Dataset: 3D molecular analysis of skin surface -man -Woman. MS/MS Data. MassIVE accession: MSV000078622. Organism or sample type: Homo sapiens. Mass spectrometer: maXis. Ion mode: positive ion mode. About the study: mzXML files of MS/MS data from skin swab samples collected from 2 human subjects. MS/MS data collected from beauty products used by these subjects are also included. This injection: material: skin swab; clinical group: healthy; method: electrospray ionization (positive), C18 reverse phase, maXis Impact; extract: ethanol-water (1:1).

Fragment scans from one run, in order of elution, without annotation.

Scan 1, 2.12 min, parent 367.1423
[200.233 [11%], 214.041 [13%], 247.198 [15%], 255.125 [31%], 263.202 [17%], 268.179 [17%], 268.984 [13%], 306.867 [12%], 337.245 [14%], 365.132 [100%], 367.143 [51%]]

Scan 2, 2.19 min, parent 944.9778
[294.089 [58%], 352.667 [65%], 431.921 [70%], 433.934 [42%], 605.846 [8%], 622.587 [54%], 701.021 [7%], 741.899 [47%], 745.905 [26%], 789.003 [66%], 944.972 [100%]]

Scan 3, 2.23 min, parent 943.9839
[187.062 [32%], 277.844 [13%], 280.884 [3%], 362.921 [25%], 367.245 [9%], 368.245 [24%], 394.763 [14%], 427.703 [14%], 474.865 [16%], 482.967 [22%], 587.652 [12%], 595.975 [15%], 605.884 [14%], 606.404 [20%], 671.506 [21%], 677.989 [25%], 678.575 [22%], 687.047 [18%], 744.763 [13%], 831.558 [5%], 835.650 [10%], 843.158 [4%], 869.254 [18%], 921.988 [12%], 943.987 [100%]]

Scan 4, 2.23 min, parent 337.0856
[123.981 [37%], 223.086 [67%], 225.145 [77%], 226.116 [85%], 227.138 [46%], 241.755 [85%], 265.014 [71%], 293.049 [58%], 296.058 [75%], 315.158 [60%], 321.311 [50%], 329.049 [100%]]

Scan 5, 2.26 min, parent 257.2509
[97.103 [82%], 111.127 [60%], 151.107 [75%], 152.896 [30%], 160.164 [84%], 187.002 [63%], 215.023 [100%], 222.121 [53%], 240.241 [58%]]

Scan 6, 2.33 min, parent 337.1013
[149.086 [20%], 158.051 [19%], 169.967 [28%], 218.867 [23%], 223.089 [23%], 275.923 [29%], 296.051 [6%], 296.798 [15%], 317.200 [13%], 318.151 [22%], 321.208 [17%], 337.106 [100%]]

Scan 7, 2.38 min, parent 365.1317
[123.041 [11%], 197.905 [11%], 207.138 [11%], 228.989 [12%], 243.109 [6%], 249.255 [8%], 250.079 [7%], 269.066 [8%], 270.983 [14%], 275.976 [7%], 279.156 [10%], 284.143 [10%], 286.122 [7%], 290.862 [9%], 292.167 [5%], 303.096 [8%], 311.849 [5%], 319.025 [7%], 319.153 [6%], 321.215 [8%], 322.207 [8%], 340.113 [9%], 350.841 [10%], 363.031 [9%], 363.099 [10%], 363.228 [2%], 365.135 [100%]]

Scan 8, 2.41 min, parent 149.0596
[100.953 [50%], 105.034 [21%], 110.007 [100%], 121.088 [79%], 129.022 [71%], 130.917 [31%], 130.969 [45%], 131.999 [64%], 133.007 [79%]]

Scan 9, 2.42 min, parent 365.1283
[103.982 [31%], 120.085 [15%], 139.122 [75%], 182.084 [52%], 198.034 [25%], 208.021 [10%], 243.104 [80%], 252.145 [54%], 256.905 [57%], 266.133 [59%], 271.826 [54%], 276.201 [54%], 277.075 [49%], 309.944 [54%], 319.096 [51%], 332.989 [72%], 335.238 [43%], 341.079 [100%], 349.052 [75%], 363.248 [54%]]

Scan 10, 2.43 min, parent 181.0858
[97.971 [54%], 140.966 [16%], 141.959 [100%], 142.977 [24%], 152.041 [33%], 159.972 [27%], 166.095 [28%], 179.072 [24%], 181.084 [26%]]

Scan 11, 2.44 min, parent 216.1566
[86.033 [31%], 125.986 [57%], 137.052 [42%], 144.079 [100%], 160.056 [34%], 173.106 [43%], 175.996 [41%], 194.118 [61%], 194.770 [8%], 198.121 [35%], 214.187 [53%]]

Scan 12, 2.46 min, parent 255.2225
[107.098 [68%], 155.035 [77%], 173.156 [60%], 177.096 [83%], 197.099 [47%], 209.119 [73%], 216.981 [47%], 219.253 [67%], 234.959 [53%], 235.142 [45%], 237.218 [50%], 238.108 [78%], 238.219 [100%], 248.085 [72%], 255.224 [57%]]

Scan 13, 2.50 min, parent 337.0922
[167.069 [65%], 174.092 [91%], 181.199 [49%], 199.805 [76%], 207.170 [31%], 213.826 [100%], 223.098 [64%], 223.136 [80%], 224.086 [65%], 225.088 [47%], 225.110 [78%], 230.994 [64%], 231.245 [36%], 245.000 [40%], 262.057 [87%], 272.880 [62%], 292.756 [22%], 297.718 [80%], 301.864 [22%], 321.108 [80%], 335.085 [58%], 335.226 [85%]]

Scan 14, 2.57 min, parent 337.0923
[88.937 [43%], 91.956 [47%], 130.981 [61%], 144.124 [53%], 156.944 [49%], 160.863 [43%], 161.025 [40%], 189.068 [44%], 192.983 [33%], 203.065 [31%], 209.062 [60%], 225.118 [56%], 226.215 [53%], 228.261 [31%], 229.119 [57%], 239.067 [68%], 245.986 [60%], 254.960 [51%], 255.103 [58%], 267.010 [39%], 293.056 [54%], 294.024 [43%], 295.196 [54%], 315.148 [51%], 316.899 [61%], 317.214 [54%], 317.821 [42%], 318.812 [81%], 319.142 [32%], 319.189 [71%], 320.149 [64%], 331.107 [51%], 333.244 [58%], 333.858 [39%], 335.154 [53%], 335.230 [100%]]

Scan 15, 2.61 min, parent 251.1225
[115.960 [24%], 120.079 [28%], 121.997 [37%], 141.089 [36%], 166.966 [5%], 172.978 [31%], 193.971 [35%], 195.112 [31%], 213.084 [38%], 251.126 [100%]]

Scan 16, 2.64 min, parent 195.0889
[101.015 [85%], 129.016 [45%], 134.942 [25%], 137.094 [90%], 138.070 [82%], 147.980 [90%], 151.039 [75%], 152.019 [40%], 170.017 [85%], 171.990 [30%], 174.976 [100%], 192.980 [82%]]

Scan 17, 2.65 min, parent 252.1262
[105.068 [28%], 115.962 [69%], 135.118 [74%], 153.125 [71%], 167.110 [55%], 211.986 [63%], 213.078 [58%], 231.139 [52%], 232.970 [66%], 245.131 [100%]]

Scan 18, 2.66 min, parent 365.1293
[103.052 [92%], 111.963 [27%], 124.048 [77%], 126.024 [66%], 134.145 [71%], 168.071 [58%], 169.001 [76%], 185.077 [100%], 194.984 [68%], 202.974 [89%], 241.019 [63%], 243.103 [55%], 266.042 [61%], 268.782 [27%], 279.742 [61%], 287.359 [16%], 304.939 [73%], 305.241 [60%], 317.087 [32%], 319.117 [73%], 339.222 [66%], 345.042 [58%], 363.092 [66%], 363.301 [58%]]

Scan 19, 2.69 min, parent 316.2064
[77.108 [39%], 149.056 [100%], 189.090 [42%], 201.050 [36%], 209.075 [54%], 216.115 [59%], 221.119 [42%], 239.034 [72%], 243.131 [46%], 245.777 [49%], 246.961 [45%], 265.163 [67%], 281.090 [42%], 281.121 [39%], 314.138 [55%]]

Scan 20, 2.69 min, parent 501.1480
[127.085 [55%], 171.101 [73%], 211.038 [84%], 221.066 [88%], 225.103 [37%], 251.132 [61%], 276.069 [69%], 297.128 [100%], 303.089 [80%], 317.083 [92%], 330.039 [82%], 337.099 [98%], 354.995 [24%], 362.937 [84%], 380.989 [27%], 384.696 [51%], 416.114 [73%], 456.718 [90%], 475.425 [51%], 481.879 [20%], 489.172 [71%], 491.239 [86%], 494.739 [74%], 499.274 [59%]]

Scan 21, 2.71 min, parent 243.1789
[81.958 [26%], 103.096 [29%], 123.112 [31%], 127.081 [21%], 145.994 [19%], 153.088 [31%], 186.083 [31%], 189.093 [23%], 193.132 [28%], 196.067 [16%], 197.127 [22%], 198.039 [24%], 198.134 [21%], 199.186 [26%], 203.053 [21%], 207.026 [20%], 208.255 [21%], 223.035 [34%], 223.127 [29%], 227.120 [29%], 234.105 [21%], 241.096 [34%], 241.140 [24%], 241.195 [33%], 243.182 [100%]]

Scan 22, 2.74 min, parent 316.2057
[100.125 [62%], 105.033 [25%], 110.072 [48%], 110.854 [44%], 145.813 [15%], 149.060 [89%], 155.079 [61%], 163.110 [56%], 170.079 [77%], 179.000 [53%], 182.052 [53%], 185.074 [42%], 187.035 [43%], 194.060 [44%], 199.007 [44%], 209.088 [53%], 210.076 [49%], 216.119 [62%], 220.134 [33%], 233.077 [42%], 237.123 [41%], 240.068 [51%], 251.094 [49%], 251.785 [41%], 263.087 [54%], 265.014 [60%], 281.105 [100%], 289.093 [32%], 296.911 [47%], 297.200 [62%], 299.100 [47%]]

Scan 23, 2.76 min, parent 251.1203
[76.903 [83%], 95.049 [83%], 105.068 [77%], 115.962 [92%], 130.071 [73%], 133.064 [67%], 171.096 [54%], 175.149 [88%], 177.083 [79%], 178.974 [58%], 206.002 [56%], 209.762 [85%], 212.091 [90%], 221.039 [58%], 227.057 [100%], 232.160 [48%], 233.061 [94%], 240.747 [83%]]

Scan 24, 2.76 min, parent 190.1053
[113.120 [34%], 118.083 [35%], 144.105 [100%], 144.926 [7%], 144.978 [28%], 145.100 [23%], 146.035 [20%], 151.965 [36%], 155.107 [24%], 165.982 [30%], 167.962 [42%], 172.097 [27%]]

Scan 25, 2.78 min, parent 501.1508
[111.078 [15%], 179.083 [14%], 196.005 [19%], 207.135 [11%], 221.072 [13%], 222.135 [13%], 231.012 [12%], 231.145 [11%], 232.133 [13%], 239.126 [11%], 243.122 [13%], 257.045 [10%], 281.131 [15%], 283.154 [14%], 287.110 [19%], 297.183 [13%], 299.135 [15%], 336.076 [12%], 337.110 [18%], 343.189 [14%], 349.050 [12%], 352.080 [15%], 407.081 [11%], 417.682 [13%], 463.373 [11%], 464.213 [11%], 464.960 [18%], 476.459 [14%], 482.731 [16%], 489.890 [18%], 499.216 [11%], 499.265 [14%], 501.156 [100%]]

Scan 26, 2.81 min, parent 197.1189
[81.939 [11%], 123.043 [12%], 125.054 [10%], 138.065 [12%], 138.946 [8%], 140.952 [6%], 147.977 [8%], 149.093 [11%], 152.051 [6%], 156.966 [9%], 159.076 [10%], 163.110 [7%], 179.070 [9%], 181.081 [10%], 183.114 [13%], 194.979 [6%], 195.009 [9%], 195.088 [100%]]

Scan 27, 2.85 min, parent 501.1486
[137.061 [67%], 151.054 [61%], 174.155 [73%], 176.062 [53%], 181.057 [85%], 206.100 [44%], 207.067 [65%], 245.197 [89%], 282.127 [58%], 283.094 [58%], 284.147 [50%], 289.096 [45%], 293.100 [61%], 300.189 [73%], 312.081 [61%], 313.211 [64%], 353.325 [58%], 355.870 [55%], 358.119 [68%], 365.138 [68%], 368.189 [45%], 369.068 [74%], 405.136 [56%], 411.272 [45%], 433.229 [88%], 441.174 [58%], 449.094 [49%], 451.201 [59%], 481.923 [82%], 491.217 [70%], 495.780 [62%], 496.529 [71%], 498.305 [50%], 499.136 [64%], 499.188 [100%], 499.268 [50%]]

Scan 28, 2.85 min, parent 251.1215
[76.965 [17%], 116.110 [15%], 124.010 [17%], 150.004 [17%], 180.070 [16%], 181.051 [17%], 181.132 [16%], 194.168 [11%], 203.076 [13%], 211.020 [22%], 219.099 [13%], 225.067 [18%], 233.995 [4%], 235.001 [5%], 235.175 [12%], 236.067 [9%], 249.113 [19%], 251.124 [100%]]

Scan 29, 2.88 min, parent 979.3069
[169.058 [16%], 200.146 [17%], 215.061 [17%], 257.078 [11%], 281.102 [18%], 318.087 [11%], 334.983 [16%], 374.240 [12%], 409.087 [14%], 459.158 [15%], 494.713 [9%], 496.387 [19%], 498.194 [13%], 501.078 [8%], 501.160 [100%], 501.262 [21%], 501.545 [10%], 502.163 [38%], 502.297 [7%], 503.180 [15%], 504.022 [16%], 505.130 [22%], 515.187 [19%], 518.141 [14%], 521.036 [13%], 621.227 [15%], 669.996 [16%], 690.082 [14%], 713.976 [14%], 719.240 [12%], 738.109 [16%], 747.172 [14%], 797.788 [19%], 830.343 [11%], 861.229 [14%], 861.550 [17%]]

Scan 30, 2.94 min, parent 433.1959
[188.100 [36%], 193.083 [43%], 193.135 [31%], 197.924 [36%], 215.096 [37%], 230.147 [30%], 233.082 [33%], 235.104 [40%], 237.123 [31%], 241.147 [33%], 251.126 [36%], 274.104 [33%], 275.163 [49%], 283.081 [34%], 284.125 [64%], 298.141 [36%], 302.134 [82%], 316.095 [32%], 320.115 [45%], 321.133 [34%], 325.133 [31%], 326.240 [44%], 335.241 [41%], 341.145 [34%], 367.691 [35%], 370.173 [31%], 387.155 [31%], 405.175 [32%], 415.255 [100%], 417.147 [66%], 421.253 [34%], 430.263 [42%], 431.094 [34%], 431.247 [94%]]

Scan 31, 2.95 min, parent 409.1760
[118.962 [55%], 133.050 [13%], 151.068 [57%], 155.077 [58%], 178.998 [52%], 190.071 [72%], 227.125 [73%], 251.132 [68%], 252.993 [62%], 269.131 [62%], 269.158 [37%], 278.167 [48%], 294.000 [58%], 295.103 [58%], 307.157 [40%], 311.006 [65%], 314.890 [57%], 329.898 [100%], 336.197 [57%], 344.159 [68%], 360.949 [48%], 367.173 [68%], 376.210 [62%], 381.467 [78%], 390.110 [65%], 393.084 [78%], 394.695 [63%], 394.952 [27%], 402.695 [92%], 406.719 [92%], 407.217 [45%]]

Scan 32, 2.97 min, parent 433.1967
[80.976 [59%], 123.046 [48%], 126.002 [54%], 127.079 [65%], 146.032 [51%], 152.911 [58%], 168.071 [62%], 173.075 [51%], 185.045 [69%], 189.090 [54%], 193.085 [49%], 201.135 [54%], 207.132 [57%], 209.076 [64%], 213.049 [59%], 229.113 [54%], 243.125 [59%], 245.951 [48%], 302.172 [48%], 306.153 [52%], 307.879 [63%], 320.124 [69%], 324.154 [48%], 329.190 [57%], 333.196 [48%], 341.116 [53%], 342.698 [83%], 347.012 [48%], 367.101 [52%], 376.982 [51%], 399.073 [59%], 404.399 [62%], 416.255 [49%], 417.128 [69%], 425.200 [56%], 431.234 [100%]]

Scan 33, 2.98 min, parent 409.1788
[149.059 [47%], 181.078 [34%], 191.184 [100%], 194.848 [64%], 198.036 [64%], 213.078 [50%], 221.081 [36%], 227.048 [45%], 239.095 [83%], 241.135 [59%], 244.231 [62%], 245.171 [23%], 249.104 [53%], 250.117 [64%], 278.159 [64%], 286.082 [50%], 287.812 [78%], 369.867 [81%], 374.206 [70%], 390.877 [97%], 405.015 [22%], 407.195 [69%]]

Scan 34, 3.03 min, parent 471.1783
[104.053 [27%], 104.927 [27%], 110.103 [29%], 123.039 [15%], 136.082 [20%], 155.005 [17%], 159.063 [16%], 168.983 [17%], 169.068 [16%], 201.048 [29%], 211.051 [31%], 218.119 [17%], 221.149 [16%], 227.177 [19%], 228.980 [23%], 234.086 [23%], 241.134 [54%], 242.142 [18%], 245.016 [16%], 251.122 [17%], 261.142 [17%], 267.085 [16%], 283.149 [28%], 287.042 [32%], 303.089 [23%], 316.180 [21%], 340.186 [16%], 353.096 [21%], 378.069 [19%], 416.105 [22%], 427.095 [16%], 455.247 [41%], 456.250 [20%], 468.192 [45%], 469.253 [14%], 471.185 [100%]]

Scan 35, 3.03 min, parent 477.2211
[139.115 [10%], 162.077 [15%], 167.079 [8%], 175.089 [12%], 209.113 [10%], 213.113 [13%], 221.095 [9%], 222.931 [10%], 229.104 [11%], 235.099 [13%], 239.120 [9%], 247.295 [9%], 261.146 [9%], 263.073 [8%], 268.042 [8%], 279.076 [9%], 279.136 [11%], 296.127 [10%], 298.147 [11%], 310.140 [9%], 311.076 [11%], 313.218 [10%], 327.139 [8%], 329.136 [10%], 331.201 [16%], 338.167 [14%], 348.169 [9%], 365.139 [12%], 393.234 [13%], 427.115 [11%], 431.106 [8%], 457.241 [9%], 458.740 [9%], 459.279 [15%], 475.187 [10%], 477.226 [100%]]

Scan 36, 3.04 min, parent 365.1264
[82.974 [72%], 99.047 [91%], 148.060 [83%], 167.135 [78%], 185.050 [41%], 186.070 [87%], 205.083 [78%], 211.029 [80%], 219.058 [100%], 243.044 [61%], 243.094 [80%], 317.168 [57%], 329.681 [93%], 345.138 [100%], 347.110 [65%], 350.271 [83%], 361.361 [59%], 363.142 [89%], 363.176 [20%], 363.214 [54%]]

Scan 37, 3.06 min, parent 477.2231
[115.034 [5%], 166.082 [6%], 206.114 [6%], 209.119 [5%], 221.140 [6%], 225.118 [4%], 229.044 [6%], 256.137 [9%], 261.098 [5%], 265.114 [8%], 267.117 [5%], 274.975 [7%], 280.144 [7%], 281.155 [5%], 307.101 [5%], 325.122 [6%], 334.196 [4%], 340.047 [5%], 353.003 [5%], 360.095 [5%], 365.135 [6%], 376.148 [7%], 377.864 [10%], 400.414 [6%], 413.758 [5%], 434.145 [6%], 435.224 [7%], 439.190 [5%], 460.178 [5%], 468.563 [6%], 469.865 [5%], 471.877 [4%], 474.243 [6%], 475.130 [5%], 475.503 [7%], 477.227 [100%]]

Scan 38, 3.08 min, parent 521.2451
[120.085 [61%], 205.058 [57%], 219.108 [72%], 231.169 [64%], 242.871 [62%], 246.145 [53%], 253.078 [69%], 266.142 [58%], 268.166 [76%], 274.127 [60%], 276.098 [51%], 277.101 [65%], 281.138 [100%], 283.117 [54%], 283.151 [89%], 283.187 [58%], 291.130 [82%], 299.110 [51%], 299.183 [53%], 302.178 [68%], 316.148 [75%], 317.111 [69%], 387.144 [71%], 393.174 [71%], 405.147 [62%], 438.131 [64%], 450.144 [54%], 464.166 [56%], 482.534 [76%], 489.480 [65%], 494.548 [60%], 498.504 [57%], 503.172 [61%], 518.195 [57%], 518.911 [67%], 519.134 [62%]]

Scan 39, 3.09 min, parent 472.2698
[124.998 [38%], 141.075 [31%], 177.831 [10%], 185.167 [34%], 199.009 [18%], 223.115 [40%], 241.078 [27%], 243.116 [41%], 251.128 [31%], 255.169 [30%], 261.143 [24%], 274.084 [28%], 275.028 [45%], 285.157 [31%], 305.154 [18%], 331.190 [28%], 341.204 [31%], 359.098 [24%], 372.125 [35%], 397.651 [8%], 411.225 [30%], 413.365 [18%], 413.912 [12%], 421.269 [31%], 433.058 [13%], 434.066 [30%], 451.264 [5%], 455.250 [100%], 456.251 [27%], 457.241 [19%], 469.217 [23%]]

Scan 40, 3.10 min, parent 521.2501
[91.054 [21%], 153.086 [19%], 174.100 [12%], 219.103 [13%], 225.907 [14%], 239.144 [17%], 241.081 [16%], 263.118 [18%], 265.144 [15%], 277.105 [19%], 280.108 [12%], 281.134 [14%], 283.146 [16%], 291.124 [21%], 294.147 [12%], 313.190 [13%], 329.100 [13%], 338.028 [14%], 363.840 [18%], 373.666 [16%], 389.144 [16%], 389.418 [13%], 402.132 [13%], 427.103 [15%], 439.169 [15%], 459.290 [16%], 460.054 [13%], 472.929 [16%], 479.771 [14%], 480.486 [18%], 497.341 [14%], 513.223 [21%], 518.216 [14%], 519.107 [15%], 519.142 [29%], 521.257 [100%]]
